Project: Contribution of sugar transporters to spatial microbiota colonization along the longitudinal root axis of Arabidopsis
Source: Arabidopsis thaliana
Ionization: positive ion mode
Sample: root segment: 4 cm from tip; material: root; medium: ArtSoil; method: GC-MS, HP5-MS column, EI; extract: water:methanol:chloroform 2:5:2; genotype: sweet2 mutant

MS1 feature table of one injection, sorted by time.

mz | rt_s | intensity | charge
489.1 | 1245 | 4.3e3 | 1
475.0 | 1245 | 4.0e3 | 1
577.2 | 1245 | 2.4e3 | -
459.0 | 1245 | 2.3e3 | -
219.1 | 1245 | 2.0e3 | -
384.9 | 1245 | 2.0e3 | 1
285.0 | 1245 | 1.6e3 | -
579.2 | 1245 | 1.3e3 | -
531.3 | 1245 | 1.2e3 | -
270.0 | 1245 | 1.2e3 | -
473.0 | 1245 | 1.8e3 | -
258.0 | 1245 | 1.4e3 | -
405.0 | 1245 | 1.5e3 | -
175.0 | 1245 | 1.1e3 | -
204.1 | 1251 | 4.3e3 | -
361.2 | 1251 | 3.0e3 | 1
315.0 | 1256 | 1.2e3 | -
169.0 | 1256 | 2.2e3 | -
361.1 | 1256 | 4.8e3 | 1
271.0 | 1256 | 1.3e3 | -
243.0 | 1256 | 1.2e3 | -
196.0 | 1256 | 1.7e3 | -
389.0 | 1259 | 3.4e3 | -
218.1 | 1259 | 2.6e3 | -
156.9 | 1259 | 1.3e3 | -
310.9 | 1259 | 1.2e3 | -
451.1 | 1259 | 8.5e3 | 1
373.0 | 1259 | 4.9e3 | 1
467.1 | 1259 | 4.3e3 | 1
156.0 | 1259 | 3.9e3 | -
187.0 | 1259 | 3.8e3 | -
390.0 | 1259 | 2.0e3 | -
530.1 | 1259 | 1.8e3 | -
313.0 | 1259 | 1.4e3 | -
529.1 | 1259 | 4.3e3 | 1
179.0 | 1259 | 2.0e3 | -
544.1 | 1259 | 1.3e3 | -
188.0 | 1259 | 1.3e3 | -
391.0 | 1259 | 1.2e3 | 1
164.9 | 1259 | 1.4e3 | -
361.1 | 1260 | 1.7e3 | -
259.1 | 1263 | 2.4e3 | 1
197.0 | 1263 | 6.2e3 | -
135.0 | 1263 | 5.9e3 | 1
198.0 | 1263 | 1.6e3 | -
215.9 | 1263 | 1.3e3 | -
221.0 | 1266 | 3.1e3 | -
223.0 | 1266 | 1.2e3 | -
295.1 | 1266 | 1.5e3 | -
71.1 | 1267 | 6.1e3 | -
129.0 | 1267 | 5.6e3 | -
247.1 | 1267 | 5.0e3 | 1
145.0 | 1267 | 4.4e3 | -
70.1 | 1267 | 3.5e3 | -
113.0 | 1267 | 3.0e3 | -
84.0 | 1267 | 2.9e3 | -
157.0 | 1267 | 2.5e3 | -
215.1 | 1267 | 2.4e3 | 1
266.2 | 1267 | 1.8e3 | -
173.0 | 1267 | 1.8e3 | -
185.0 | 1267 | 1.7e3 | -
340.3 | 1267 | 1.5e3 | -
198.0 | 1267 | 1.4e3 | -
121.0 | 1267 | 1.3e3 | -
140.0 | 1267 | 1.2e3 | -
341.2 | 1267 | 8.1e3 | 1
111.1 | 1267 | 6.4e3 | -
357.3 | 1267 | 6.1e3 | 1
97.1 | 1267 | 5.7e3 | -
213.1 | 1267 | 5.5e3 | 1
85.1 | 1267 | 4.5e3 | -
95.1 | 1267 | 4.2e3 | -
98.0 | 1267 | 4.1e3 | -
139.1 | 1267 | 3.5e3 | -
143.0 | 1267 | 3.5e3 | -
132.0 | 1267 | 3.4e3 | -
159.0 | 1267 | 3.3e3 | -
112.1 | 1267 | 3.0e3 | -
109.0 | 1267 | 3.0e3 | -
81.0 | 1267 | 2.9e3 | -
229.1 | 1267 | 2.9e3 | -
82.0 | 1267 | 2.9e3 | -
156.0 | 1267 | 2.8e3 | -
246.1 | 1267 | 2.4e3 | -
123.1 | 1267 | 2.4e3 | -
325.2 | 1267 | 2.3e3 | 1
99.1 | 1267 | 2.3e3 | -
497.4 | 1267 | 2.1e3 | 1
172.0 | 1267 | 1.9e3 | -
171.1 | 1267 | 1.9e3 | -
231.1 | 1267 | 1.7e3 | -
170.0 | 1267 | 1.7e3 | -
125.0 | 1267 | 1.6e3 | -
169.1 | 1267 | 1.6e3 | -
137.0 | 1267 | 1.6e3 | -
356.2 | 1267 | 1.5e3 | -
138.0 | 1267 | 1.4e3 | -
110.0 | 1267 | 1.3e3 | -
154.0 | 1267 | 1.3e3 | -
117.0 | 1267 | 6.5e3 | -
83.0 | 1267 | 5.3e3 | -
288.1 | 1267 | 2.0e3 | 1
228.1 | 1267 | 1.7e3 | -
395.3 | 1267 | 1.6e3 | 1
257.0 | 1267 | 1.2e3 | 1
67.0 | 1271 | 3.1e3 | -
154.1 | 1271 | 2.3e3 | -
112.1 | 1271 | 4.6e3 | -
231.1 | 1271 | 4.0e3 | -
84.1 | 1271 | 3.5e3 | -
138.0 | 1271 | 2.0e3 | -
232.0 | 1271 | 1.4e3 | -
93.0 | 1271 | 1.3e3 | -
151.0 | 1271 | 1.3e3 | -
168.1 | 1271 | 1.2e3 | -
111.1 | 1272 | 9.8e3 | -
117.0 | 1272 | 8.6e3 | 1
129.0 | 1272 | 8.3e3 | -
83.1 | 1272 | 8.0e3 | -
97.1 | 1272 | 8.0e3 | -
213.1 | 1272 | 7.4e3 | 1
145.1 | 1272 | 7.1e3 | -
247.1 | 1272 | 7.1e3 | 1
159.1 | 1272 | 6.6e3 | 1
98.0 | 1272 | 6.2e3 | -
85.1 | 1272 | 6.0e3 | -
70.1 | 1272 | 5.4e3 | -
95.1 | 1272 | 5.4e3 | -
246.1 | 1272 | 4.6e3 | -
113.1 | 1272 | 4.6e3 | -
143.0 | 1272 | 4.3e3 | 1
109.1 | 1272 | 3.9e3 | -
228.1 | 1272 | 3.9e3 | -
81.0 | 1272 | 3.7e3 | -
169.1 | 1272 | 3.6e3 | -
173.0 | 1272 | 3.6e3 | -
82.0 | 1272 | 3.4e3 | -
157.0 | 1272 | 3.4e3 | -
99.1 | 1272 | 3.3e3 | -
172.0 | 1272 | 3.3e3 | -
171.0 | 1272 | 2.9e3 | -
215.1 | 1272 | 2.9e3 | 1
266.2 | 1272 | 2.7e3 | -
123.0 | 1272 | 2.5e3 | -
356.2 | 1272 | 2.0e3 | -
137.0 | 1272 | 1.8e3 | -
116.0 | 1272 | 1.5e3 | -
155.0 | 1272 | 1.5e3 | -
257.1 | 1272 | 1.5e3 | -
198.0 | 1272 | 1.4e3 | -
357.3 | 1272 | 9.7e3 | 1
71.1 | 1272 | 7.6e3 | -
132.0 | 1272 | 5.3e3 | -
229.1 | 1272 | 4.8e3 | -
139.1 | 1272 | 4.4e3 | -
325.2 | 1272 | 3.5e3 | 1
497.4 | 1272 | 2.9e3 | 1
170.0 | 1272 | 2.8e3 | -
110.0 | 1272 | 2.1e3 | -
130.0 | 1272 | 1.9e3 | -
72.1 | 1272 | 1.7e3 | -
230.1 | 1272 | 1.7e3 | -
199.0 | 1272 | 1.6e3 | -
86.0 | 1272 | 1.2e3 | -
91.0 | 1272 | 3.6e3 | -
68.0 | 1272 | 1.7e3 | -
128.0 | 1272 | 1.4e3 | -
140.1 | 1272 | 1.2e3 | -
88.9 | 1272 | 1.5e3 | -
268.2 | 1272 | 5.5e3 | -
299.0 | 1272 | 1.2e3 | -
340.3 | 1273 | 1.5e3 | -
185.1 | 1273 | 8.2e3 | 1
156.0 | 1273 | 4.8e3 | -
324.3 | 1273 | 3.4e3 | -
125.0 | 1273 | 2.0e3 | -
141.0 | 1273 | 1.5e3 | -
184.0 | 1273 | 1.2e3 | -
211.0 | 1273 | 1.2e3 | 1
395.4 | 1273 | 2.8e3 | 1
414.3 | 1273 | 2.6e3 | 1
346.0 | 1275 | 1.2e3 | -
97.1 | 1278 | 2.2e3 | -
95.1 | 1284 | 1.3e3 | -
204.1 | 1284 | 5.3e3 | -
119.0 | 1284 | 1.9e3 | -
239.0 | 1284 | 2.6e3 | 1
257.1 | 1285 | 2.1e3 | 1
168.1 | 1285 | 1.3e3 | -
256.0 | 1286 | 1.2e3 | -
339.0 | 1288 | 4.8e3 | -
322.9 | 1288 | 1.4e3 | 1
265.0 | 1288 | 7.3e3 | -
205.0 | 1288 | 6.2e3 | -
399.0 | 1288 | 4.8e3 | -
145.0 | 1288 | 4.0e3 | -
206.1 | 1288 | 3.1e3 | -
460.9 | 1288 | 3.0e3 | 1
280.0 | 1288 | 3.0e3 | -
219.0 | 1288 | 2.3e3 | -
250.9 | 1288 | 2.2e3 | -
400.0 | 1288 | 2.1e3 | -
459.0 | 1288 | 2.1e3 | 1
87.0 | 1288 | 1.9e3 | -
384.9 | 1288 | 1.5e3 | 1
161.0 | 1288 | 1.5e3 | -
477.0 | 1288 | 1.4e3 | -
235.0 | 1288 | 1.4e3 | -
263.0 | 1288 | 1.3e3 | -
443.0 | 1288 | 1.3e3 | -
533.0 | 1288 | 1.2e3 | 1
345.0 | 1288 | 1.2e3 | -
414.0 | 1288 | 1.2e3 | -
325.0 | 1288 | 7.1e3 | 1
279.1 | 1288 | 5.8e3 | -
416.0 | 1288 | 5.0e3 | -
475.0 | 1288 | 3.4e3 | 1
577.2 | 1288 | 3.1e3 | 1
417.0 | 1288 | 3.0e3 | 1
413.0 | 1288 | 2.5e3 | -
266.0 | 1288 | 2.5e3 | -
535.0 | 1288 | 2.4e3 | 1
353.0 | 1288 | 2.2e3 | -
340.0 | 1288 | 1.9e3 | -
487.1 | 1288 | 1.6e3 | -
285.0 | 1288 | 1.5e3 | -
579.1 | 1288 | 1.4e3 | 1
491.0 | 1288 | 1.4e3 | 1
473.0 | 1288 | 1.3e3 | 1
462.9 | 1288 | 1.2e3 | 1
489.1 | 1288 | 3.4e3 | 1
225.0 | 1289 | 1.2e3 | -
361.1 | 1296 | 1.2e3 | 1
135.0 | 1297 | 8.6e3 | 1
215.9 | 1297 | 2.0e3 | -
525.1 | 1297 | 1.3e3 | 1
257.0 | 1297 | 1.2e3 | -
259.1 | 1297 | 3.5e3 | -
219.0 | 1297 | 2.4e3 | -
391.0 | 1297 | 1.8e3 | 1
313.0 | 1297 | 1.3e3 | -
129.0 | 1297 | 5.5e3 | -
433.2 | 1297 | 2.6e3 | 1
319.1 | 1297 | 2.3e3 | -
230.0 | 1297 | 1.9e3 | -
541.2 | 1297 | 1.8e3 | -
169.0 | 1297 | 1.6e3 | -
293.1 | 1297 | 1.4e3 | -
542.1 | 1297 | 1.2e3 | 1
260.0 | 1297 | 1.2e3 | -
318.1 | 1298 | 4.6e3 | -
218.1 | 1298 | 4.0e3 | -
305.1 | 1298 | 3.0e3 | -
289.1 | 1298 | 2.8e3 | -
231.0 | 1298 | 1.7e3 | -
233.0 | 1298 | 1.4e3 | -
306.0 | 1298 | 1.3e3 | -
157.0 | 1298 | 1.2e3 | -
312.9 | 1298 | 1.1e3 | -
156.1 | 1307 | 1.3e3 | -
206.0 | 1308 | 1.3e3 | -
295.1 | 1310 | 1.6e3 | 1
97.0 | 1313 | 3.0e3 | -
299.0 | 1316 | 1.4e3 | -
141.0 | 1316 | 1.5e3 | -
181.0 | 1316 | 1.3e3 | -
293.1 | 1317 | 3.1e3 | -
101.0 | 1317 | 2.1e3 | -
252.0 | 1317 | 2.0e3 | -
247.0 | 1317 | 1.5e3 | -
317.1 | 1317 | 1.2e3 | -
450.2 | 1317 | 9.7e3 | 1
189.0 | 1317 | 4.0e3 | -
157.0 | 1317 | 3.4e3 | -
231.1 | 1317 | 3.3e3 | -
155.0 | 1317 | 3.0e3 | -
203.0 | 1317 | 3.0e3 | -
89.0 | 1317 | 2.3e3 | -
109.0 | 1317 | 2.1e3 | -
237.0 | 1317 | 2.1e3 | -
257.0 | 1317 | 2.1e3 | -
332.1 | 1317 | 2.0e3 | -
320.1 | 1317 | 1.9e3 | -
116.0 | 1317 | 1.8e3 | -
145.0 | 1317 | 1.6e3 | -
190.0 | 1317 | 1.5e3 | -
174.9 | 1317 | 1.3e3 | -
162.0 | 1317 | 1.3e3 | -
234.0 | 1317 | 1.3e3 | -
159.0 | 1317 | 1.2e3 | -
117.0 | 1317 | 6.5e3 | -
309.1 | 1317 | 6.2e3 | 1
319.1 | 1317 | 4.6e3 | -
229.1 | 1317 | 3.9e3 | -
232.0 | 1317 | 3.9e3 | -
235.1 | 1317 | 3.5e3 | -
294.0 | 1317 | 2.7e3 | -
143.0 | 1317 | 2.4e3 | -
236.1 | 1317 | 2.3e3 | -
161.0 | 1317 | 2.3e3 | -
259.1 | 1317 | 1.9e3 | -
241.0 | 1317 | 1.8e3 | -
233.0 | 1317 | 1.4e3 | -
227.0 | 1317 | 1.2e3 | -
306.1 | 1317 | 1.2e3 | -
333.1 | 1317 | 1.5e3 | -
157.9 | 1317 | 1.4e3 | -
118.0 | 1319 | 1.2e3 | -
230.0 | 1319 | 3.2e3 | -
192.0 | 1319 | 4.3e3 | -
433.2 | 1319 | 2.9e3 | -
306.1 | 1319 | 1.3e3 | -
318.1 | 1320 | 3.6e3 | -
305.1 | 1320 | 3.6e3 | -
434.2 | 1320 | 1.4e3 | -
121.0 | 1324 | 1.2e3 | -
156.0 | 1326 | 1.8e3 | -
361.1 | 1329 | 4.9e3 | 1
450.2 | 1329 | 2.1e3 | 1
354.2 | 1329 | 9.9e3 | -
145.0 | 1329 | 4.1e3 | -
206.1 | 1329 | 3.6e3 | -
219.1 | 1329 | 3.2e3 | -
243.1 | 1329 | 2.4e3 | -
298.0 | 1329 | 1.8e3 | -
193.9 | 1329 | 1.5e3 | -
270.0 | 1329 | 1.3e3 | -
154.0 | 1329 | 1.2e3 | -
401.0 | 1329 | 9.7e3 | 1
205.0 | 1329 | 6.8e3 | -
279.1 | 1329 | 5.7e3 | -
339.0 | 1329 | 5.4e3 | 1
266.0 | 1329 | 2.7e3 | -
271.1 | 1329 | 2.4e3 | 1
400.0 | 1329 | 2.0e3 | -
235.0 | 1329 | 1.7e3 | -
265.0 | 1329 | 7.7e3 | -
325.0 | 1329 | 5.4e3 | -
399.0 | 1329 | 4.3e3 | -
417.0 | 1329 | 3.5e3 | 1
403.0 | 1329 | 3.4e3 | 1
475.0 | 1329 | 3.0e3 | 1
250.9 | 1329 | 2.6e3 | -
353.1 | 1329 | 2.4e3 | -
577.2 | 1329 | 2.4e3 | -
326.0 | 1329 | 2.3e3 | -
535.0 | 1329 | 2.1e3 | 1
151.0 | 1329 | 1.7e3 | -
472.9 | 1329 | 1.6e3 | 1
285.0 | 1329 | 1.6e3 | 1
579.1 | 1329 | 1.4e3 | 1
323.0 | 1329 | 1.3e3 | -
225.0 | 1329 | 1.2e3 | -
505.1 | 1329 | 8.7e3 | 1
489.1 | 1329 | 3.3e3 | 1
280.1 | 1329 | 3.2e3 | -
461.0 | 1329 | 3.1e3 | 1
249.0 | 1329 | 2.8e3 | -
413.1 | 1329 | 2.6e3 | 1
487.1 | 1329 | 1.6e3 | 1
384.9 | 1329 | 1.3e3 | -
443.1 | 1329 | 1.2e3 | -
249.9 | 1329 | 1.2e3 | -
459.0 | 1330 | 1.9e3 | -
578.2 | 1330 | 1.7e3 | -
477.0 | 1330 | 1.2e3 | 1
157.9 | 1330 | 1.4e3 | -
183.1 | 1330 | 1.4e3 | -
123.0 | 1331 | 1.4e3 | -
107.0 | 1331 | 1.2e3 | -
165.9 | 1331 | 1.3e3 | -
169.0 | 1331 | 2.9e3 | -
98.0 | 1331 | 1.3e3 | -
315.1 | 1331 | 3.0e3 | -
95.0 | 1331 | 2.3e3 | -
299.0 | 1331 | 1.8e3 | -
230.0 | 1331 | 1.8e3 | -
156.1 | 1333 | 1.4e3 | -
259.0 | 1334 | 1.2e3 | -
239.0 | 1335 | 1.5e3 | -
183.1 | 1343 | 1.2e3 | -
315.1 | 1344 | 1.9e3 | -
146.0 | 1344 | 1.2e3 | -
60.9 | 1348 | 1.2e3 | -
285.1 | 1349 | 1.8e3 | 1
295.0 | 1354 | 1.5e3 | -
163.9 | 1357 | 1.2e3 | -
119.9 | 1360 | 1.2e3 | -
146.0 | 1360 | 1.2e3 | -
119.0 | 1360 | 7.0e3 | -
134.0 | 1360 | 4.7e3 | -
156.9 | 1360 | 1.3e3 | -
158.0 | 1360 | 1.1e3 | -
190.0 | 1361 | 1.6e3 | -
155.8 | 1362 | 1.5e3 | -
156.9 | 1364 | 1.2e3 | -
243.1 | 1365 | 2.7e3 | 1
169.0 | 1365 | 2.6e3 | -
88.9 | 1365 | 1.8e3 | -
361.2 | 1365 | 7.3e3 | -
